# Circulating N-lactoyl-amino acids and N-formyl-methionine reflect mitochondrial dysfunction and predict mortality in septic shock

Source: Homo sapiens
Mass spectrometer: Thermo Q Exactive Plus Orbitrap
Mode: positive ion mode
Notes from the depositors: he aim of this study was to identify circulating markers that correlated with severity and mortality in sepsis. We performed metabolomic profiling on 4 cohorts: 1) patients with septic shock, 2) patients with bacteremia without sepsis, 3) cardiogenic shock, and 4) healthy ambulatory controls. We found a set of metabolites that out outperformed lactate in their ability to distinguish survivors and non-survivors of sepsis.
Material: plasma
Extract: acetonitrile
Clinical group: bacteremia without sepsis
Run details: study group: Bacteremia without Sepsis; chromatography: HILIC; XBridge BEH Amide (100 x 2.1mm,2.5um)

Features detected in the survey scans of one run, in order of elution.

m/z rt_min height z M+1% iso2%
113.071 1.40 5.1e5 - - -
125.071 1.40 5.1e5 - - -
90.091 1.43 1.0e6 - - -
72.081 1.43 5.6e5 - - -
185.115 1.45 9.4e5 - - -
166.086 1.45 4.4e5 - - -
368.087 1.45 4.0e5 - - -
134.060 1.45 2.3e5 - - -
271.227 1.45 1.3e5 - - -
169.097 1.45 1.3e5 - - -
416.072 1.46 1.1e6 - - -
581.239 1.46 8.6e5 - - -
151.099 1.46 7.8e5 - - -
172.133 1.46 7.1e5 - - -
283.108 1.46 6.5e5 - - -
142.123 1.46 4.5e5 - - -
273.054 1.46 4.1e5 - - -
130.086 1.46 3.3e5 - - -
360.101 1.46 3.2e5 - - -
146.060 1.46 2.9e5 - - -
136.076 1.46 2.8e5 - - -
183.102 1.46 2.5e5 - - -
118.065 1.46 2.4e5 - - -
150.091 1.46 2.2e5 - - -
227.164 1.46 2.1e5 - - -
128.107 1.46 1.8e5 - - -
209.154 1.46 1.2e5 - - -
80.049 1.48 1.0e6 - - -
134.096 1.48 9.7e5 - - -
790.574 1.48 9.4e5 1 66 -
830.568 1.48 9.1e5 1 50 -
822.635 1.48 8.5e5 1 53 29
363.216 1.48 8.5e5 - - -
764.558 1.48 6.9e5 1 40 -
140.107 1.48 6.9e5 - - -
279.065 1.48 5.5e5 - - -
325.248 1.48 4.1e5 1 28 -
194.118 1.48 3.6e5 - - -
848.651 1.48 2.8e5 - - -
840.624 1.48 2.7e5 - - -
